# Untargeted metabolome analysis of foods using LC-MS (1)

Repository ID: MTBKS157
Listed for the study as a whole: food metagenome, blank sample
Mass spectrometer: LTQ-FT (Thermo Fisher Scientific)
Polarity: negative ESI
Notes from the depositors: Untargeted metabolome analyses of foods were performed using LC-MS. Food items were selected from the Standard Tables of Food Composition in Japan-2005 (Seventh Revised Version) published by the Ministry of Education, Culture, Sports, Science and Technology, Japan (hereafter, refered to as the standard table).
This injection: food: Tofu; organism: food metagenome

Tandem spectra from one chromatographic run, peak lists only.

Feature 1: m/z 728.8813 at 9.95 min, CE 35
mass|INTENSITY
272.965|8
273.999|4
275.037|5
386.962|7
387.960|4
389.044|7
389.956|2
500.941|28
502.062|29
502.948|61
503.928|17
614.825|16
615.891|28
616.851|100
617.823|46

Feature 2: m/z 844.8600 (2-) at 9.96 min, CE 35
mass|INTENSITY
272.866|2
275.885|4
387.137|8
388.863|8
500.686|12
501.878|3
502.954|2
614.813|7
615.864|27
616.785|43
712.506|2
729.227|19
729.858|90
730.827|100
742.891|3
798.763|3
826.322|2

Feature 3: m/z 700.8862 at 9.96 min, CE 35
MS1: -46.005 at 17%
mass|INTENSITY
273.008|100
274.001|42
275.125|14
387.311|4
388.869|3
541.401|1
544.767|3
549.031|3
586.233|2
587.929|7
589.089|9
610.123|4
617.039|5
617.855|4
628.059|2
628.812|23
640.855|3
655.632|23
656.626|54
657.736|4
684.821|20

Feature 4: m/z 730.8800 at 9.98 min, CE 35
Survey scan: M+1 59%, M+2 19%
mass|INTENSITY
273.031|13
274.057|5
275.035|3
386.982|12
387.993|9
389.026|9
500.902|47
501.943|60
502.880|53
614.991|43
615.874|97
616.798|100
656.044|1
657.053|1

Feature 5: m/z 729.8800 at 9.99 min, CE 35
mass|INTENSITY
272.934|13
274.032|3
386.965|15
388.017|6
500.905|77
501.979|36
614.206|4
614.850|100
615.792|59
654.865|2
656.042|1
682.983|1

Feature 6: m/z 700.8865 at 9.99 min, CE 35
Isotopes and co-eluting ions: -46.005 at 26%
mass|INTENSITY
198.857|2
231.049|4
273.047|88
273.998|10
275.164|21
427.889|4
471.193|2
482.153|10
586.954|16
587.980|27
588.866|11
589.495|13
600.928|2
610.224|7
615.960|45
628.807|10
645.241|2
655.595|100
656.677|33
683.094|4
684.777|6
685.526|4

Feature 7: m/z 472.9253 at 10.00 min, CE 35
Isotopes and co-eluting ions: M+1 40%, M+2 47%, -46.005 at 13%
mass|INTENSITY
361.087|1
428.966|100

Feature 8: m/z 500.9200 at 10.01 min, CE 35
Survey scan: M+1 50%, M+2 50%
mass|INTENSITY
158.979|3
272.956|48
386.984|100

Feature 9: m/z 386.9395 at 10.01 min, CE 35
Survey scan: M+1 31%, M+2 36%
mass|INTENSITY
272.963|100

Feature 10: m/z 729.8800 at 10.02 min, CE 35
mass|INTENSITY
273.021|10
274.075|2
386.988|14
388.044|5
500.913|70
501.912|32
614.848|100
615.876|56
654.926|1
655.972|1

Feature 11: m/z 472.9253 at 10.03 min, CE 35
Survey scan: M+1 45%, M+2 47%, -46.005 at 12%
mass|INTENSITY
427.156|6
428.052|100

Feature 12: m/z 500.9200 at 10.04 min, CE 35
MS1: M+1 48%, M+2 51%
mass|INTENSITY
158.906|2
272.940|49
386.887|100

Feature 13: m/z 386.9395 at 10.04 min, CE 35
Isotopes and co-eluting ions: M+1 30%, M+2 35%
mass|INTENSITY
273.007|100

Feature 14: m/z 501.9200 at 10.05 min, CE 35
mass|INTENSITY
159.036|3
273.032|50
274.034|14
386.981|100
387.937|41

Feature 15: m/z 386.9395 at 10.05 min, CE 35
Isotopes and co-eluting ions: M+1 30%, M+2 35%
mass|INTENSITY
272.977|100
273.967|36

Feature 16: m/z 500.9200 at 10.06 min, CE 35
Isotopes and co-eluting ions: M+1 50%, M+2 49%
mass|INTENSITY
158.959|2
273.018|47
386.935|100

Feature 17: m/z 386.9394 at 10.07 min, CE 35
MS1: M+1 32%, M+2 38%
mass|INTENSITY
272.911|100

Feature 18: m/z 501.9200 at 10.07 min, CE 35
mass|INTENSITY
159.009|3
228.927|1
272.997|52
274.004|12
386.904|100
387.917|40

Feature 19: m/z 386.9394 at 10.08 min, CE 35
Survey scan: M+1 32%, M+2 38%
mass|INTENSITY
273.006|100
274.035|40

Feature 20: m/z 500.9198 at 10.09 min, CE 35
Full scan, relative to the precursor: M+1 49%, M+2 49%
mass|INTENSITY
158.939|5
161.019|1
273.005|51
274.001|28
275.020|30
386.959|54
387.991|93
388.904|100

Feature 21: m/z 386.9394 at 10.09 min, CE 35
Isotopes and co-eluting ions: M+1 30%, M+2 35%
mass|INTENSITY
272.984|100
273.982|25

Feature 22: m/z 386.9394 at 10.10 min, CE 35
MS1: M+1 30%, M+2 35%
mass|INTENSITY
273.018|87
273.984|100
274.972|96

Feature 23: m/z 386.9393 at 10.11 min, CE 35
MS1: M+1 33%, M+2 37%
mass|INTENSITY
273.025|83
274.014|100
274.954|85

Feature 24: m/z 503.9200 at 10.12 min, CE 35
mass|INTENSITY
158.976|2
160.034|1
160.983|1
272.995|31
274.009|19
275.010|36
276.049|6
386.937|27
388.192|44
388.995|100
389.935|38
458.966|2

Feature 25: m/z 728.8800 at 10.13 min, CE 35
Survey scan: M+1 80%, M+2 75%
mass|INTENSITY
273.018|7
387.018|11
498.944|2
500.360|8
501.023|50
608.898|1
612.956|3
614.744|100
626.958|2
653.950|5
654.958|10
655.902|4
672.122|2
673.035|3
673.856|2
681.964|5
682.937|3
683.873|2
699.829|1
701.005|1

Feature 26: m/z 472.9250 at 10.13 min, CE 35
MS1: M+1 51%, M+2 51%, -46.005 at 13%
mass|INTENSITY
426.981|27
428.066|100

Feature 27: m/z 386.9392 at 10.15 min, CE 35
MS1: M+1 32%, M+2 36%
mass|INTENSITY
273.073|93
274.016|100
275.035|93
370.272|1

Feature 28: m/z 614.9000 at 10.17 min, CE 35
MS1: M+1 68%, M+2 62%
mass|INTENSITY
272.998|5
386.894|18
498.981|3
500.219|15
500.894|100
568.120|8
569.167|2
570.064|1

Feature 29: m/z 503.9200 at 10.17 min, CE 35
mass|INTENSITY
159.011|3
272.996|29
273.999|22
275.009|32
276.055|10
386.954|27
387.966|38
388.948|100
389.899|55
429.936|1
457.013|1
458.913|5

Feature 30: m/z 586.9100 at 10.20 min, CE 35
mass|INTENSITY
259.069|1
273.023|3
372.189|1
373.122|36
386.943|2
388.960|1
427.127|5
440.332|3
472.546|5
473.163|4
523.002|3
540.327|52
540.969|100
541.866|4
542.883|3
556.993|1
557.663|1
563.087|4
568.325|4
569.229|2

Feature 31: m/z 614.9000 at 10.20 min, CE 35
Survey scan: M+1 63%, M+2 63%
mass|INTENSITY
272.913|8
387.017|17
400.035|1
498.982|4
500.179|18
500.887|100
568.118|11
569.056|10
596.740|1

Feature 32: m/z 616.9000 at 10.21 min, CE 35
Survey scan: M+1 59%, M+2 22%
mass|INTENSITY
272.992|6
273.902|3
274.919|3
289.022|4
370.931|1
387.003|12
387.929|11
388.939|15
403.102|14
500.909|36
501.905|74
502.996|100
524.041|1
552.170|1
569.978|13
570.926|9
572.955|2
598.207|3
600.393|1

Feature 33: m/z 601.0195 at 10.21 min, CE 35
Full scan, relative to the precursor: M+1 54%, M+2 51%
mass|INTENSITY
198.861|2
228.872|2
271.038|3
272.932|100
373.250|1
385.128|4
386.203|10
386.956|98
454.496|1
485.187|2
485.957|2
487.041|14
512.572|1
554.112|8
555.139|12
573.045|1
583.236|3

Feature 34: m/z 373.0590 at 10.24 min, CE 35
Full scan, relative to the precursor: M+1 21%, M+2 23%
mass|INTENSITY
114.971|8
158.861|100
259.094|39
327.081|13
345.124|1

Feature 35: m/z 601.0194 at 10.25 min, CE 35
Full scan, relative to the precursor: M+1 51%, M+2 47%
mass|INTENSITY
199.008|2
271.151|4
271.914|1
272.974|100
373.262|2
385.044|3
386.241|13
386.977|97
427.127|2
454.486|4
485.072|2
486.378|4
487.212|11
535.885|2
554.225|14
555.165|16
582.164|1
583.145|1

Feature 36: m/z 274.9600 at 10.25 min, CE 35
mass|INTENSITY
114.948|4
116.991|3
128.050|17
129.027|1
145.128|6
146.117|1
156.013|1
159.005|100
159.941|29
160.980|87
200.957|4
229.014|10
230.208|21
230.956|46
246.909|2
256.287|10
257.028|1

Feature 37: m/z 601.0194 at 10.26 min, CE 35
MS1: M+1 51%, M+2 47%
mass|INTENSITY
272.955|100
274.027|22
373.156|2
386.876|98
388.056|31
455.068|2
487.108|10
488.128|7
509.183|2
527.761|1
528.935|1
555.138|9
556.235|9
584.135|2

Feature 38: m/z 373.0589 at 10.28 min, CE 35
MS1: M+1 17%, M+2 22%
mass|INTENSITY
114.870|8
158.949|100
259.149|39
310.065|1
326.219|1
327.184|11

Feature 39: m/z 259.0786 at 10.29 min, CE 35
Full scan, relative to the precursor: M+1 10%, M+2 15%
mass|INTENSITY
140.029|1
145.088|2
196.075|5
213.069|100
213.958|1
231.053|17
241.170|1

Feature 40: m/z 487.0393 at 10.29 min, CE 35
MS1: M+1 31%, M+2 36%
mass|INTENSITY
158.884|7
228.998|1
271.108|1
273.047|100
373.148|3
413.038|1
440.494|3
441.392|2

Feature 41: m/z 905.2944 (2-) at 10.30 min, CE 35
mass|INTENSITY
295.317|24
390.177|19
430.039|16
474.398|34
485.436|80
513.065|13
556.149|18
591.257|14
660.705|35
686.937|13
758.845|51
759.464|14
814.637|27
815.262|17
840.568|75
841.724|17
859.028|100
868.989|26
877.670|55
886.247|62
887.456|54
1671.347|14

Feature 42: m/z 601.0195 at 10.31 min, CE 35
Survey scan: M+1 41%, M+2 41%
mass|INTENSITY
254.008|2
272.962|76
286.039|1
359.828|1
373.261|1
385.194|5
386.371|12
386.977|100
427.112|3
454.174|3
455.314|7
484.185|2
485.166|2
486.312|3
487.027|8
504.920|3
508.776|3
554.301|27
555.352|11
556.096|1
582.946|3

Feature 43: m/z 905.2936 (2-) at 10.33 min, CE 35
mass|INTENSITY
474.549|78
659.409|34
689.142|36
691.388|60
701.135|54
704.974|34
730.865|26
732.324|92
734.378|54
758.902|75
789.358|20
820.589|43
841.321|58
854.264|25
859.472|52
888.783|100
1429.099|95

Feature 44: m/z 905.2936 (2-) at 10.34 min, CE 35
mass|INTENSITY
371.243|30
473.290|8
475.353|44
544.095|37
591.535|26
643.347|21
658.763|52
690.311|17
690.972|24
735.151|70
758.900|22
780.724|25
841.287|14
842.140|30
849.057|20
859.054|100
885.890|73
887.363|29
888.083|21
1084.677|9
1603.578|14

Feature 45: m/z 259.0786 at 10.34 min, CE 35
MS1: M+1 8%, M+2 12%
mass|INTENSITY
139.956|1
145.025|3
195.975|5
213.081|100
231.051|18

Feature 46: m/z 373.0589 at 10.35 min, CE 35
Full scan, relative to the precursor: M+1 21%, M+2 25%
mass|INTENSITY
158.861|100
213.138|2
259.180|47
282.995|1
304.802|1
309.238|1
326.163|3
327.170|17
328.938|2
354.071|1
355.127|2

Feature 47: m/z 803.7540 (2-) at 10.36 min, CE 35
mass|INTENSITY
296.453|13
360.250|22
373.381|8
374.111|22
375.189|41
376.109|15
399.461|22
429.305|12
473.248|27
475.304|11
552.116|9
587.253|100
588.131|25
589.247|10
602.860|18
668.416|5
689.404|41
737.974|29
773.265|22
785.940|31
1066.178|13
1441.361|7

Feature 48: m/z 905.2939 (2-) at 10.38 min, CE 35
mass|INTENSITY
473.862|11
678.252|19
704.652|32
725.387|31
736.997|12
754.934|11
759.455|100
773.089|77
804.872|11
823.620|31
837.973|55
888.399|46
1601.140|14
1619.136|85
1621.445|17
1720.626|37

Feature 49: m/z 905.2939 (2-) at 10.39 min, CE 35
mass|INTENSITY
474.828|8
516.085|39
743.839|61
824.995|43
837.653|37
859.187|22
887.242|100
887.979|48
1477.211|8
1654.491|12
1722.360|6

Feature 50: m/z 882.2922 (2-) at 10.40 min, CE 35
mass|INTENSITY
396.137|26
479.098|16
540.009|35
584.351|22
591.317|30
601.545|29
612.470|100
703.555|33
720.125|76
752.267|62
835.032|58
835.931|37
868.660|16
1730.455|40

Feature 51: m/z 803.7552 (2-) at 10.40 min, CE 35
mass|INTENSITY
373.255|64
373.974|17
374.869|17
435.951|25
489.011|19
582.221|80
619.430|57
629.142|29
689.038|38
719.444|20
721.828|55
747.778|47
756.676|76
784.730|39
786.282|100
787.462|29
919.240|15
1253.375|32
1470.939|25

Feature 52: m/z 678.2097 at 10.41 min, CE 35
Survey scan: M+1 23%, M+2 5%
mass|INTENSITY
293.216|13
337.173|100
434.346|1
515.539|5
596.514|19
597.639|3
610.124|1
631.962|2

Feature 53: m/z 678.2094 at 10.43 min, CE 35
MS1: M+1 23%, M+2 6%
mass|INTENSITY
221.182|1
293.138|12
337.099|100
434.311|1
499.235|1
515.397|7
596.491|14
597.592|2

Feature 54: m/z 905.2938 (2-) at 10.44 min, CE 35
mass|INTENSITY
388.460|10
427.536|67
641.303|50
694.332|23
709.025|15
725.396|14
726.200|10
738.231|16
780.535|76
828.687|12
837.207|13
854.051|12
858.755|12
867.179|9
886.273|33
888.588|100
1620.615|49

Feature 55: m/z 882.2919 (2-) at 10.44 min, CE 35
mass|INTENSITY
451.050|6
470.358|7
539.346|16
540.297|16
568.031|5
631.915|15
671.381|26
797.109|16
798.234|11
836.190|100
862.065|40
866.923|14

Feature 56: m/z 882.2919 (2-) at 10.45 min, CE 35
mass|INTENSITY
437.215|3
557.386|18
600.339|7
601.033|3
613.345|7
638.318|3
660.080|5
700.076|7
719.240|11
768.016|6
790.283|3
836.066|100
847.276|7
858.996|15
1083.558|3

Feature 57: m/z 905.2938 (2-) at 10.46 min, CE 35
mass|INTENSITY
355.313|49
388.126|51
563.277|38
583.554|12
623.870|43
694.455|17
731.535|15
744.000|16
745.195|8
769.485|52
818.030|31
822.133|21
837.707|10
859.736|96
860.411|100
886.228|25
888.527|58
1800.379|13

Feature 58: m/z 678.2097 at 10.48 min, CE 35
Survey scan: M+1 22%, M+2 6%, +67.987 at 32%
mass|INTENSITY
293.142|15
319.192|1
337.097|100
515.272|4
525.731|2
593.537|4
594.223|2
596.640|6
597.552|2
609.924|3
631.792|8

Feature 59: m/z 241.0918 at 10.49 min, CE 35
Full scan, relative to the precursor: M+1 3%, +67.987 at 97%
mass|INTENSITY
173.021|100
199.094|1
224.120|4

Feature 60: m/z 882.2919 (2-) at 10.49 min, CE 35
mass|INTENSITY
447.716|7
457.852|8
530.989|3
609.112|4
611.622|20
630.253|2
643.754|5
659.388|7
686.241|5
703.327|7
729.832|9
744.576|4
752.062|4
768.039|19
790.180|19
798.477|4
813.979|6
836.055|100
1540.618|5

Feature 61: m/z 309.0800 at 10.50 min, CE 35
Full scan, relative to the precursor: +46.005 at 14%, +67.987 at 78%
mass|INTENSITY
112.863|44
172.988|3
225.140|1
241.136|100
263.134|4
264.885|2

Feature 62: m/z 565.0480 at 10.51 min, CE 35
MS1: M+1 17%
mass|INTENSITY
210.994|3
241.053|1
279.987|1
323.151|100
385.056|2
403.176|3
480.530|2
496.883|1
518.999|1

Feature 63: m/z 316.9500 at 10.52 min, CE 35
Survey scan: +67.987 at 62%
mass|INTENSITY
112.853|4
180.890|16
248.896|100
